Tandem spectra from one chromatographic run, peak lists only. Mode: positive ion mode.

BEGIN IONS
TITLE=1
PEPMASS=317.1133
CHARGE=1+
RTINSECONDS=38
317.113 100
257.093 11
115.075 5
129.102 3
70.066 3
67.019 3
END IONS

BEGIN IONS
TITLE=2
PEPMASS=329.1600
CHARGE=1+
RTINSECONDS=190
329.159 100
297.132 19
245.509 10
271.330 8
171.687 8
61.782 7
69.307 7
56.421 6
51.589 6
53.300 6
END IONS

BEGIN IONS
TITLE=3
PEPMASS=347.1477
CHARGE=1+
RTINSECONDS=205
347.148 100
303.120 3
63.960 3
END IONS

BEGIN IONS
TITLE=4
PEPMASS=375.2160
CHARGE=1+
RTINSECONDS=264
375.215 100
117.070 7
57.034 6
91.054 5
145.102 5
99.081 5
169.101 5
109.065 5
69.071 5
131.086 5
149.096 5
81.070 4
107.049 4
301.218 4
119.086 4
129.055 4
183.855 3
185.132 3
101.875 3
121.101 3
93.070 3
107.086 3
67.055 3
71.086 3
END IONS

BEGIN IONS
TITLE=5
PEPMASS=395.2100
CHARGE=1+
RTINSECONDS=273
67.055 100
81.070 96
307.956 86
357.873 85
175.941 85
60.024 67
END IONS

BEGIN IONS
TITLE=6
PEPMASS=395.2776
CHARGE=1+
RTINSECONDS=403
395.277 100
184.074 2
END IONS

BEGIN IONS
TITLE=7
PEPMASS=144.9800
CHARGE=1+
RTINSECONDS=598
121.966 100
62.930 15
103.956 10
144.982 2
END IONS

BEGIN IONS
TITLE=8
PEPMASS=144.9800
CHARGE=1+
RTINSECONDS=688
121.966 100
62.930 16
103.956 10
144.982 3
END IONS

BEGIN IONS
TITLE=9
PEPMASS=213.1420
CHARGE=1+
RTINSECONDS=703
213.142 100
145.043 21
129.048 18
195.132 7
END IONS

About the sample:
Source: Mus musculus
Mass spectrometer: Q Exactive
Study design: Mice received a single intraperitoneal dose of ampicillin, vancomycin or PBS control, and were sampled 1 and 6 days later across many body sites. The study asks how antibiotics change the metabolome of each organ. This subset covers female reproductive, kidney, bladder and adrenal tissues from plates 17-21.
Material: kidney
Extract: methanol-water (1:1)
Sex: female
Method: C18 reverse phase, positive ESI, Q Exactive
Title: ABX 3D Mouse Plates 17-21
